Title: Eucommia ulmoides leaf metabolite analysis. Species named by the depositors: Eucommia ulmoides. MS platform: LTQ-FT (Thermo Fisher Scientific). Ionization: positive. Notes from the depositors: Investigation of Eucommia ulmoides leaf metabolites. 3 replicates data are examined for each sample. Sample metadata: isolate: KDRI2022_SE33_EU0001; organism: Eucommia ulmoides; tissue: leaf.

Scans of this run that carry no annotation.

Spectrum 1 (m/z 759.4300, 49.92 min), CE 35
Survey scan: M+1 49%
481.2485 100
519.3067 58
691.4182 13

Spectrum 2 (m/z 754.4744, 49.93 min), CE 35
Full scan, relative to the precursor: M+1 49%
483.4182 8
489.4597 20
495.3394 52
501.4182 32
539.4099 30
557.4716 100
575.4374 11
701.4731 29
719.1168 31
736.5252 31

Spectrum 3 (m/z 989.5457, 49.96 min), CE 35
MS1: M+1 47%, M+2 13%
405.1777 3
519.3498 10
549.4037 7
681.3755 100
711.3490 52
827.4642 16

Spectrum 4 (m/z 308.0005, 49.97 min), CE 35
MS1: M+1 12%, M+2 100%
175.0308 9
180.1360 4
202.0531 31
208.0830 7
209.0893 9
244.0478 90
245.0625 13
265.9417 57
280.0728 100

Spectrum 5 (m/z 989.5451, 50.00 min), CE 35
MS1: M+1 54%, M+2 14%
405.2290 3
519.3259 11
549.3201 6
681.3840 100
711.3458 42
827.4969 15

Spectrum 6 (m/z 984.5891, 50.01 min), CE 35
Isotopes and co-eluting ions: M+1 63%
659.4901 64
727.4848 100
728.4902 38
729.3773 59
857.7815 25
885.3801 27
886.5503 42
897.4751 98
898.4518 74
965.8013 23

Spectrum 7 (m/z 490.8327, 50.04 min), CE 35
294.0584 35
332.7010 29
361.2062 43
430.2434 32
462.4318 28
467.9759 43
472.8006 49
477.9153 37
481.3971 100
482.1316 72

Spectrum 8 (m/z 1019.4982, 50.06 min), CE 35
589.4633 36
607.4231 59
681.2592 81
719.9523 40
947.3936 95
961.6775 69
991.4353 100

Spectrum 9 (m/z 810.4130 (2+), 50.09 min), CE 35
666.1111 13
680.0725 50
722.4072 8
736.6529 100
788.1318 20
793.3113 7
1065.5095 7
1164.5564 16
1165.5713 9
1221.5491 8

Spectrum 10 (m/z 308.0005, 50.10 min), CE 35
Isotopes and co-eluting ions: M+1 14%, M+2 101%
175.0061 8
180.1636 3
201.9694 27
208.0820 7
209.1415 9
223.0627 3
244.0461 88
245.0698 13
266.0285 55
280.0714 100

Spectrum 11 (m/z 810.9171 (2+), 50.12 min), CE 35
666.0706 13
680.1302 48
722.6878 14
736.5964 100
737.4798 7
788.1297 16
793.1945 7
1065.4519 7
1164.4941 17
1165.5466 9

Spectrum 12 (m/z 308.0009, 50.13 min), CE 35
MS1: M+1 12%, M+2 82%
175.0844 8
180.1507 4
201.9908 31
208.0632 7
209.1341 9
238.0414 3
244.0518 91
245.0455 14
265.9562 49
280.0211 100

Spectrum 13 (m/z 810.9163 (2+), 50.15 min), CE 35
665.8967 9
666.6404 8
679.8240 33
680.4728 29
722.6274 15
736.6030 100
737.4257 10
788.0982 20
1164.4985 18
1165.5465 11

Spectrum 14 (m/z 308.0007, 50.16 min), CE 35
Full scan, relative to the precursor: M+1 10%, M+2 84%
175.0052 9
180.0448 3
201.9917 30
208.0674 8
209.1056 9
238.0464 3
244.0611 90
245.0391 13
265.9626 42
280.0327 100

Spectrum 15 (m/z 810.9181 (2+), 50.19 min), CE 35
665.8448 9
680.0497 51
722.5915 17
736.5770 100
737.4008 10
788.1426 20
793.1631 8
1065.4454 9
1164.5525 19
1165.5479 10

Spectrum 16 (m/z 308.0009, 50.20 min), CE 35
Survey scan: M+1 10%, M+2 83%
174.9400 10
180.1685 3
201.9978 28
208.0927 8
209.0631 9
237.9995 3
244.0428 85
245.1334 14
265.9752 40
280.0235 100

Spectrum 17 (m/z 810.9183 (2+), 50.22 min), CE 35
666.1235 16
680.1525 60
736.5717 100
737.4501 8
788.1226 19
793.2692 8
1065.4932 8
1164.4843 19
1165.5563 9
1221.5659 8

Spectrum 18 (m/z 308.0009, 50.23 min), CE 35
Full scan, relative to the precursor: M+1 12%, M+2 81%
175.0425 10
180.0700 4
201.9750 31
208.1375 9
209.0911 9
223.0521 3
244.0605 92
245.0711 14
265.9411 39
280.0089 100

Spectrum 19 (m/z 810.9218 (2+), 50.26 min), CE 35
665.8762 9
680.0728 55
722.4396 9
736.6076 100
787.8829 11
788.4863 9
793.1704 8
1065.4993 8
1164.5355 18
1165.5804 9

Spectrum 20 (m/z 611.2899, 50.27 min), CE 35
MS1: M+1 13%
195.0397 13
397.2578 38
398.2914 85
399.3804 30
437.2453 12
448.2600 41
449.2706 100
450.2636 38
578.2722 25
579.2695 15

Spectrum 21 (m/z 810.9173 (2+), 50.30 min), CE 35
666.0661 16
680.0505 50
722.6592 15
736.5889 100
788.1482 19
793.5791 7
1065.4719 8
1164.5093 17
1165.5598 10
1221.5247 7

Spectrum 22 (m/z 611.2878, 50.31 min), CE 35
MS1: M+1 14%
195.0719 16
397.2692 41
398.2712 82
399.2490 83
437.1941 12
448.2479 30
449.2519 91
450.2227 100
578.4170 12
579.2703 36

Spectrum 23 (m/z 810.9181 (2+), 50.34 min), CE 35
666.0599 22
679.8318 53
680.4815 32
722.4059 13
736.3751 100
736.9978 69
788.1220 32
793.2018 15
1164.4834 29
1165.5748 14

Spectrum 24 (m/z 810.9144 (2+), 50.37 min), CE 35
666.0275 23
680.0842 84
722.6336 25
736.3970 100
737.0173 80
788.1074 30
793.2102 15
1065.5024 17
1164.5217 29
1165.5756 16

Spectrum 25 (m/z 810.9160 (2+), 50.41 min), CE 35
665.9064 9
666.5154 8
679.8668 34
680.4808 23
722.7247 12
736.5837 100
788.1772 19
793.4302 9
1164.5076 17
1165.5868 9

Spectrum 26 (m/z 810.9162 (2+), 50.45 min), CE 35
666.1447 15
680.0979 53
722.4819 9
736.5899 100
788.1439 19
793.2299 9
1065.4810 7
1164.5333 17
1165.5842 9
1221.5425 7

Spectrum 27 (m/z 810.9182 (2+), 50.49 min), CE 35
666.0857 25
680.0709 82
722.6254 18
736.3653 100
737.0193 73
788.1682 29
793.6216 11
1065.5146 12
1164.5095 27
1165.5365 15

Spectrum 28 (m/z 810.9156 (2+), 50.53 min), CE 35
665.8583 14
679.8193 48
680.4521 42
722.3786 14
736.3416 100
737.0082 70
788.1085 31
1065.4897 13
1164.5068 29
1165.5590 15

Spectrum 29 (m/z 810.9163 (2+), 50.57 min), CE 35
666.0611 12
680.0593 49
722.5807 12
736.6349 100
737.4656 9
788.1162 19
793.2758 7
1065.4757 7
1164.5369 16
1165.5676 9

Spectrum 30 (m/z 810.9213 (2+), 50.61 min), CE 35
666.1023 14
680.0803 52
722.6404 14
736.5999 100
787.8798 11
788.5406 9
793.2151 8
1065.4680 8
1164.5175 17
1165.5603 9

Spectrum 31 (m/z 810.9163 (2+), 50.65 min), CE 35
666.0997 13
680.0508 52
722.3962 8
736.5977 100
737.4605 8
788.1170 15
793.5934 7
1065.4901 8
1164.5148 17
1165.5559 9

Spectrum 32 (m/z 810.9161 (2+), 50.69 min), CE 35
666.2091 15
680.1752 56
722.7233 15
736.6149 100
788.1296 17
793.5701 8
1065.4778 7
1164.5525 17
1165.5708 9
1221.5570 7

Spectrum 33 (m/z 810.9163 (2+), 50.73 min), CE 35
679.8719 32
680.5673 22
722.6351 13
736.5764 100
737.4348 11
788.1511 19
1065.4431 8
1164.5126 19
1165.5566 9
1221.5748 8

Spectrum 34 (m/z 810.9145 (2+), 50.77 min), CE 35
666.1822 15
680.0637 49
722.6161 12
736.5912 100
788.1186 18
793.1989 7
1065.4825 8
1164.5160 16
1165.5488 9
1221.5728 7

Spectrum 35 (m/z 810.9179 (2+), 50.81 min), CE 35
666.1062 17
679.8703 34
680.5026 24
722.6306 15
736.5695 100
788.0893 20
1065.4716 8
1164.5327 18
1165.5474 9
1221.5881 8

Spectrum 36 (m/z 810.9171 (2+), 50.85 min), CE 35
666.0493 14
679.8604 37
680.4703 21
722.4436 9
736.5799 100
737.4583 8
788.1779 18
1065.4701 8
1164.4910 19
1165.5601 9

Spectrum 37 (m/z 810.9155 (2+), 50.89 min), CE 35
665.8814 9
679.8796 35
680.4987 25
722.6384 15
736.6263 100
787.9147 11
788.5397 10
1065.4845 9
1164.5182 17
1165.5411 10

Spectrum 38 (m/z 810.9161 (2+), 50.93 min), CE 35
666.0943 26
680.0784 87
722.6320 24
736.3741 100
736.9821 66
787.8699 17
788.5468 14
793.2280 13
1164.5015 28
1165.5546 15

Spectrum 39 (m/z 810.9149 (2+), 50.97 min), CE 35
666.0553 17
679.8695 36
680.5141 24
722.6453 15
736.5776 100
787.8166 11
788.5209 11
793.2013 10
1164.4941 20
1165.5454 10

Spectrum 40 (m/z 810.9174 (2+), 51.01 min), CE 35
666.0295 13
680.0474 50
722.6536 15
736.5648 100
737.4395 9
787.8715 11
788.5370 10
1065.4819 8
1164.5569 17
1165.5684 10

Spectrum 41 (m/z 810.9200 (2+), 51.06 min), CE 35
666.1193 21
679.8446 47
680.5260 37
736.3577 100
737.0342 64
788.1127 29
793.2298 13
1065.4670 12
1164.5439 26
1165.5679 14

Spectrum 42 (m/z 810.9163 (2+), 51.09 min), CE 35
666.1232 15
680.0666 53
722.4001 8
723.0388 8
736.5933 100
788.1902 20
1065.4890 7
1164.5442 18
1165.5474 9
1221.5884 8

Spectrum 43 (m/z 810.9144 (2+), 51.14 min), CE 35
666.1234 29
679.7922 49
680.4887 41
723.0359 12
736.3646 100
737.0170 77
788.1641 31
1065.5042 12
1164.5369 26
1165.5754 15

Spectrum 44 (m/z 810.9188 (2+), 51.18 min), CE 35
666.1326 16
679.8685 32
680.5449 23
722.6188 13
736.6054 100
788.0942 20
1065.5286 8
1164.5210 17
1165.5562 10
1221.5819 7

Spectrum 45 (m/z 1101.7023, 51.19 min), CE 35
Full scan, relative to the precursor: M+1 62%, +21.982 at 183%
339.2262 5
485.3178 18
486.2738 8
607.3401 8
647.3074 28
665.2747 100
891.4276 6
892.4666 6
1043.4175 18
1083.5637 31

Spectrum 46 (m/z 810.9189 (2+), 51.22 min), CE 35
666.1061 13
680.0665 53
722.6409 14
736.5795 100
737.4471 8
788.1638 20
793.1825 8
1065.4758 9
1164.5166 16
1165.5950 10

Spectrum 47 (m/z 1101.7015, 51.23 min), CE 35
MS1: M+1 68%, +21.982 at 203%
485.3038 18
486.2121 7
607.3596 10
647.3029 28
665.2850 100
891.3951 7
892.3405 7
970.4314 5
1043.4089 19
1083.5251 27

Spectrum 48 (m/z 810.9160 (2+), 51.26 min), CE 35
665.8675 9
679.8575 34
680.4980 23
722.6346 16
736.5887 100
737.4153 9
787.8906 10
788.5446 9
1164.5365 18
1165.5551 10

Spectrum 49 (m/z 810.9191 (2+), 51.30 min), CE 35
665.8698 10
666.5113 7
680.0818 52
722.6467 14
736.6072 100
788.1067 19
793.2064 9
1065.5106 9
1164.5266 19
1165.5522 10

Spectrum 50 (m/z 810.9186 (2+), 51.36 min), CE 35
665.8825 14
680.0467 82
722.6180 24
736.3456 100
736.9894 69
788.1044 30
793.5589 14
1065.4963 11
1164.5433 27
1165.5958 16

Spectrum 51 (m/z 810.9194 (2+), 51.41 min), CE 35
665.8787 9
679.8554 31
680.4943 22
722.6776 11
736.6026 100
737.4423 9
788.1400 16
1065.5364 8
1164.5215 19
1165.5610 9

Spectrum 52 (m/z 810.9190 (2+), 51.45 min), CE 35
666.0490 12
680.0467 46
722.6185 12
736.5883 100
737.4445 7
788.1014 15
793.2072 8
1164.5360 18
1165.5425 9
1221.5707 8

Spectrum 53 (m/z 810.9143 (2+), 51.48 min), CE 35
665.8842 16
679.8022 49
680.4937 47
722.3570 15
736.3595 100
737.0001 72
788.1040 30
793.6277 14
1164.5461 27
1165.5458 18

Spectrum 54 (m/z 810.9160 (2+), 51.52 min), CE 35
666.0608 15
680.0391 59
722.5958 13
736.5601 100
737.4361 7
788.1210 19
793.6407 7
1065.4742 7
1164.4613 18
1165.5166 10

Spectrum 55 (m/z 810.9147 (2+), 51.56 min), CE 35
666.1432 14
679.8741 35
680.5255 24
722.4350 9
736.5901 100
787.8580 10
788.5379 11
1065.4775 9
1164.5760 16
1165.5779 9

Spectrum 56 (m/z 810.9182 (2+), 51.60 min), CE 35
666.0527 13
679.8834 29
680.4927 22
722.6220 14
736.6483 100
787.8930 10
788.5436 8
793.1840 7
1164.5474 17
1165.5450 8

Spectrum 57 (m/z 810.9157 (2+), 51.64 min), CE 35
666.4460 8
679.7940 35
680.4645 28
722.6500 13
736.6003 100
737.5458 9
788.1367 20
1164.5369 16
1165.5541 9
1221.5623 8

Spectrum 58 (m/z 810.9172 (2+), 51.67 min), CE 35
666.1160 12
680.0474 51
722.6717 13
736.5652 100
788.1395 17
793.5727 8
1065.5297 9
1164.5577 15
1165.5819 10
1221.5503 7

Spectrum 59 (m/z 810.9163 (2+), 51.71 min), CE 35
666.1367 14
679.8812 31
680.4908 22
722.6418 14
736.5637 100
788.0816 19
793.5856 8
1065.5083 8
1164.5409 17
1165.5667 9

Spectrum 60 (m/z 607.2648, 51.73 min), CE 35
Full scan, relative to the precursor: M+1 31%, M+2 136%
363.2292 10
395.2312 100
396.3302 4
575.2515 4

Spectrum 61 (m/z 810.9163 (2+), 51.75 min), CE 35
666.0804 14
679.8168 29
680.4821 23
722.6581 15
736.6042 100
737.4394 8
788.1465 16
1065.4727 7
1164.5320 17
1165.5299 9

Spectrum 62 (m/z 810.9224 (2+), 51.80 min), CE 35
666.1192 16
679.8714 35
680.5399 24
722.4751 9
736.6021 100
787.9252 13
788.5399 10
1065.4877 9
1164.5365 17
1165.5404 9

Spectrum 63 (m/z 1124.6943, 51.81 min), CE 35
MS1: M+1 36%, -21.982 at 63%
994.6398 8
995.6399 7
1037.6880 3
1038.6869 4
1065.6879 95
1066.6353 100
1095.6636 4
1096.7458 4
1105.6761 23
1106.6746 26

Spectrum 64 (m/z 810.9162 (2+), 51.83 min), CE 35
665.8459 8
680.0314 50
722.6732 16
736.5669 100
737.4232 8
788.1169 16
793.2075 9
1065.4519 8
1164.5559 17
1165.5403 10

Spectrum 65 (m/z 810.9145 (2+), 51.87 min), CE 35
666.0709 24
680.0851 79
722.6456 23
736.3936 100
737.0184 75
788.0796 30
793.5416 12
1065.4725 12
1164.5288 25
1165.6646 14

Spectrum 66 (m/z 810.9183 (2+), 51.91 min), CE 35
666.0862 16
679.8533 35
680.5063 25
722.3810 9
736.5759 100
737.4221 8
787.8776 11
788.5069 10
1164.5221 18
1165.5499 10

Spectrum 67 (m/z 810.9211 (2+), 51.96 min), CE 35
665.8693 10
679.8649 32
680.5159 23
722.6357 14
736.5989 100
787.8929 11
788.5290 9
793.1905 8
1164.5264 16
1165.5330 10

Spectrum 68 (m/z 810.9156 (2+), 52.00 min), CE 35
666.2017 17
680.1413 56
722.7130 15
736.5967 100
788.1672 20
793.6373 8
1065.4875 8
1164.5128 18
1165.5625 9
1221.5483 8

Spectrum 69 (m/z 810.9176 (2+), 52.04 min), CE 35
665.8288 10
679.8141 29
680.4667 27
722.7065 16
736.5963 100
788.1344 18
793.2319 8
1164.5118 18
1165.5756 9
1221.5782 8

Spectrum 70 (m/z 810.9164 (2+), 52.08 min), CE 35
666.1116 15
679.8900 35
680.5034 23
722.6611 16
736.6041 100
788.1321 19
793.2156 8
1065.4736 8
1164.5416 18
1165.5425 10

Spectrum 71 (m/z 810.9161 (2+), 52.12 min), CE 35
665.8376 12
679.8361 53
680.4883 36
722.6654 25
736.3463 100
736.9964 75
788.1721 36
1164.5388 28
1165.5514 16
1221.5605 13

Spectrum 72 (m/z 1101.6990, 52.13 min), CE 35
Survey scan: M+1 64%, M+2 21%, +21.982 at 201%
339.1992 6
485.2963 18
486.2029 7
607.2549 10
647.3185 30
665.2987 100
891.3813 7
892.3530 6
1043.4210 16
1083.5892 30

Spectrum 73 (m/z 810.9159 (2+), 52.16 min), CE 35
666.1038 23
679.8163 56
680.5399 41
722.6653 21
736.3819 100
736.9906 68
787.9301 17
788.5580 16
1164.5306 31
1165.5638 15

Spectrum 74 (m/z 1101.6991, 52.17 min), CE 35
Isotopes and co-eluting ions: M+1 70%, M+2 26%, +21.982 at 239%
339.1727 8
485.4405 24
486.4893 6
607.3370 8
647.2905 25
665.2874 100
892.4062 7
970.4437 7
1043.4697 21
1083.6688 35

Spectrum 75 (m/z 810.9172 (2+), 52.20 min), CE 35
666.0590 17
679.8070 31
680.4726 28
722.4061 10
723.1100 9
736.6099 100
737.4710 9
788.1370 21
1164.5125 20
1165.5544 12

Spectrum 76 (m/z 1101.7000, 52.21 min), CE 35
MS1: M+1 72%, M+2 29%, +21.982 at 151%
339.2637 5
485.3331 14
486.3246 7
607.2823 11
647.3187 26
665.2938 100
891.4082 6
892.4860 6
1043.4924 16
1083.6538 31

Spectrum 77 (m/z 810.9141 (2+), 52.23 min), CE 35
666.0753 22
680.0854 88
722.6103 24
736.3869 100
736.9966 78
788.0900 33
793.1538 15
1065.4840 14
1164.4738 29
1165.5334 15

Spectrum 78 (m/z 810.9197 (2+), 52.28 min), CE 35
666.0799 15
679.8881 35
680.5088 24
736.5431 100
788.1385 18
793.1831 8
1065.4701 9
1164.5765 19
1165.5413 9
1221.5562 8

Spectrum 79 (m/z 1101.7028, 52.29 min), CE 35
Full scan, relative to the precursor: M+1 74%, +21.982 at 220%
339.2122 5
485.2690 18
486.2297 7
607.2747 9
647.2761 28
665.2900 100
891.4397 6
970.3806 5
1043.4917 18
1083.5792 29

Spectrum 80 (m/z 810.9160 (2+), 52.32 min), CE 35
666.1022 17
679.8018 31
680.4835 27
722.6738 17
736.5756 100
787.9007 11
788.6923 10
1065.5081 10
1164.5178 17
1165.5439 11

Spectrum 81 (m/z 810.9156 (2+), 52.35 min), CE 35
666.0358 15
680.0811 52
722.7032 17
736.5976 100
788.1213 17
793.5855 8
1065.4717 8
1164.5277 16
1165.5720 11
1221.5220 9

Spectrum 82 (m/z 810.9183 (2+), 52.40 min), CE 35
666.1628 26
680.1199 93
722.6598 23
736.3913 100
737.0038 76
788.1736 35
1065.4905 14
1164.5177 28
1165.5645 15
1221.5923 14

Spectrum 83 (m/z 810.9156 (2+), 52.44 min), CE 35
666.1857 15
679.8925 29
680.4946 22
722.7282 16
736.6496 100
788.1174 17
1065.4736 7
1164.5510 18
1165.5802 10
1221.6018 7

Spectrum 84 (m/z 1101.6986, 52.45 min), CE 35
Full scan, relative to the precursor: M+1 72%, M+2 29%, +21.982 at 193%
339.1627 6
485.3029 17
486.3064 8
607.3605 10
647.3891 32
665.2995 100
891.3690 9
892.4479 7
1043.3933 19
1083.5890 31

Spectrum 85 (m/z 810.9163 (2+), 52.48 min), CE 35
666.1767 15
680.0755 52
722.6862 14
736.5882 100
788.1280 19
793.2023 10
1065.5055 7
1164.5447 17
1165.5547 10
1221.5498 8

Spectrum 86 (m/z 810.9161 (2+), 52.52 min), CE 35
666.1518 24
679.8589 52
680.4797 35
722.6432 22
736.3789 100
736.9915 66
788.1350 27
1065.4626 12
1164.5179 28
1165.5364 14

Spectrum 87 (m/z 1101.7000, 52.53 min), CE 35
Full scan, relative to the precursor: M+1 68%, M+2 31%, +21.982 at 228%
339.2532 6
485.2940 18
486.2619 7
607.3092 10
647.2894 28
665.2956 100
891.4227 7
892.3591 7
1043.4199 18
1083.6924 26

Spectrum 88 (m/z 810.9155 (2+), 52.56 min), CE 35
666.0957 15
680.1064 55
722.6612 14
736.6439 100
788.1281 18
793.2323 7
1065.4792 8
1164.5151 17
1165.5522 9
1221.5647 7

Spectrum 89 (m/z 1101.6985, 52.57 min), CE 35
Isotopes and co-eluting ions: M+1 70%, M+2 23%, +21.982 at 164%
339.2318 5
485.3189 16
486.2900 7
607.3271 11
647.2735 31
665.2524 100
891.4044 6
892.4373 7
1043.4722 20
1083.6367 30

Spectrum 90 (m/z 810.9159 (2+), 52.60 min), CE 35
665.9473 9
679.8478 33
680.5103 22
722.3949 8
736.6071 100
788.1387 17
793.5698 7
1065.5033 7
1164.5189 18
1165.5676 9

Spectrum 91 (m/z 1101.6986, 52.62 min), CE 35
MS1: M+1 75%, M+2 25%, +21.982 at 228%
485.3310 18
486.2756 8
504.2708 5
607.3849 9
647.3137 31
665.2712 100
891.6123 8
970.4329 5
1043.5461 16
1083.5767 30

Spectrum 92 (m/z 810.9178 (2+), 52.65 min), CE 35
666.1180 13
679.9033 33
680.5375 27
722.6157 15
736.5838 100
737.4598 13
787.8865 10
1065.5125 9
1164.4807 18
1165.5181 11

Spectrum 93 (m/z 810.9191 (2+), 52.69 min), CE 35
666.0643 23
680.0638 76
722.7244 21
736.3768 100
737.0081 69
788.1545 26
1065.4922 13
1164.5437 25
1165.5906 14
1221.5808 11

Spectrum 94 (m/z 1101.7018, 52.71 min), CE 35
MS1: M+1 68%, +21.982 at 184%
339.1906 6
485.3217 17
486.2343 8
607.2384 12
647.3915 28
665.2832 100
891.3761 7
892.3683 6
1043.3870 18
1083.5364 29

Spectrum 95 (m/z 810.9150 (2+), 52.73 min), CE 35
666.0312 16
680.0897 54
723.0014 8
736.5591 100
737.4316 8
788.1434 19
793.1824 9
1164.5519 18
1165.6035 10
1221.5679 7

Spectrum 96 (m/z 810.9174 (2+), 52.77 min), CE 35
666.1608 16
680.1525 55
722.7159 15
736.6231 100
788.1343 18
793.2191 9
1065.5117 8
1164.5459 18
1165.5482 9
1221.5547 8

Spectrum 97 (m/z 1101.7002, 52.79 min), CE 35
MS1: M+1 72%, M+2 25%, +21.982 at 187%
339.2319 6
485.2691 17
486.2860 8
607.3741 10
647.2972 28
665.2789 100
891.3429 5
970.5459 5
1043.4286 19
1083.6102 27

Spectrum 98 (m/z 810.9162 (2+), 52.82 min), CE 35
666.0561 13
680.0670 49
722.4042 8
736.6027 100
788.1475 18
793.1890 9
1065.4899 7
1164.5361 17
1165.5881 9
1221.5857 7

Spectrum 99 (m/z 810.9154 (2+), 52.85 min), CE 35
666.1108 14
680.1074 54
722.7088 15
736.6223 100
788.1164 18
793.6389 8
1065.5212 8
1164.5520 17
1165.5690 8
1221.5513 7

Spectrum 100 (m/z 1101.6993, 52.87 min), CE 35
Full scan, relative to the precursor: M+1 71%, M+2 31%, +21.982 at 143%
339.1289 5
485.2997 19
486.2266 9
607.3152 11
647.2884 28
665.2982 100
891.4169 6
970.4344 5
1043.4138 18
1083.5879 31

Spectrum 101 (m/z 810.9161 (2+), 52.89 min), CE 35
666.1185 13
679.8274 31
680.4521 27
722.6629 14
736.6237 100
788.0866 18
793.6370 8
1065.4585 7
1164.5076 17
1165.5747 10

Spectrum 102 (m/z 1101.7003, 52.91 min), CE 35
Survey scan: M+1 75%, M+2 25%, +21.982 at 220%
339.1861 6
485.2823 16
486.3198 8
607.2736 13
647.2513 28
665.2769 100
891.4087 8
892.3708 6
1043.5017 16
1083.6970 28

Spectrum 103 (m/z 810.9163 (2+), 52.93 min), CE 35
665.8613 16
679.8057 57
680.4673 43
736.3295 100
736.9537 86
788.0753 30
793.6126 15
1065.5105 13
1164.5159 29
1165.5492 17

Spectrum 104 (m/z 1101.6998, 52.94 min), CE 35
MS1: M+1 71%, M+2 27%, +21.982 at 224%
339.1902 6
485.3255 18
486.2692 7
607.2610 11
647.3021 29
665.2891 100
891.4393 6
892.4716 6
1043.4836 16
1083.5818 28

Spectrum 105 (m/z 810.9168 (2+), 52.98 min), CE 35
666.0945 15
679.8643 36
680.4915 24
722.4420 10
736.5804 100
737.4542 8
788.1243 19
1065.5156 8
1164.5170 18
1165.5634 10

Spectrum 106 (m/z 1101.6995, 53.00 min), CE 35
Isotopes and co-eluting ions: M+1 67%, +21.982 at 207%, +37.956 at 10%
339.1470 7
485.2683 18
486.2090 7
607.3815 11
647.2857 26
665.3019 100
891.5295 6
892.4304 6
1043.4026 21
1083.6704 30

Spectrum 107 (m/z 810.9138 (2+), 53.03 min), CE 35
665.8755 14
679.8755 56
680.4951 39
722.6507 22
736.3801 100
737.0140 72
788.1673 27
1065.4368 14
1164.5508 30
1165.5553 15

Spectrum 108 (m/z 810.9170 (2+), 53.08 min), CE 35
665.9915 15
679.8265 28
680.4734 29
723.0473 10
736.5688 100
737.3867 15
787.8775 12
788.6793 13
1164.5549 21
1165.5498 10

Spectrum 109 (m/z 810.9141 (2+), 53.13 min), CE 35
665.8668 8
679.8428 31
680.4942 23
722.6332 14
736.5707 100
737.4322 8
788.1430 18
793.2859 9
1164.5498 17
1165.5635 10

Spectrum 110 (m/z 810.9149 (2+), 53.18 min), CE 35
666.0913 23
679.8664 57
680.5016 41
722.6413 21
736.3792 100
737.0125 78
788.1171 27
1065.4678 14
1164.4628 28
1165.5435 18

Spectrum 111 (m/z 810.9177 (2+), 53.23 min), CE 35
666.1177 13
680.0555 50
722.6109 14
736.5824 100
787.8558 10
788.5571 8
793.1627 7
1164.5276 16
1165.5640 9
1221.5546 7

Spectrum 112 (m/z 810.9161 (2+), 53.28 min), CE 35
666.0977 25
679.8654 57
680.5250 37
722.6837 26
736.3452 100
737.0109 74
788.1074 30
1065.5225 13
1164.5837 30
1165.6006 15

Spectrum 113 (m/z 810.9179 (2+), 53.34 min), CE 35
666.1302 14
680.0999 53
722.5955 13
736.5932 100
788.1345 18
793.6245 9
1065.4639 8
1164.5144 19
1165.5146 9
1221.6208 8

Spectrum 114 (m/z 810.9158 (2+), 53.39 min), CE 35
666.0945 14
680.0783 48
722.6033 14
736.5966 100
737.4068 8
787.8954 10
788.5974 9
793.6183 8
1164.5262 17
1165.5730 8

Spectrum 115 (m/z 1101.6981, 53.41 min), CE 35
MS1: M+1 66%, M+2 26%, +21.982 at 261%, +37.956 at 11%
339.2096 5
485.2755 17
486.1905 6
607.3003 8
647.3889 23
665.3691 100
891.3685 6
892.4236 6
1043.4458 15
1083.6831 22

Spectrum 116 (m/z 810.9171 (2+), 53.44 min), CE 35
666.0820 20
680.0667 77
722.6172 21
736.3470 100
737.0154 76
788.1331 29
793.5888 14
1065.4277 14
1164.4895 29
1165.5663 14

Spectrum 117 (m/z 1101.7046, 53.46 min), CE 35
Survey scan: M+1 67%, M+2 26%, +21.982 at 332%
339.1666 7
485.2850 15
486.1320 6
607.4056 8
647.2938 26
665.2602 100
891.3612 6
892.4399 5
1043.4441 17
1083.7228 23

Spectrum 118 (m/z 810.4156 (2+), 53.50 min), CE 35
666.1109 14
680.1345 53
722.6376 13
736.5842 100
737.4189 8
788.1100 18
1065.5010 8
1164.5485 17
1165.5992 9
1221.5811 7
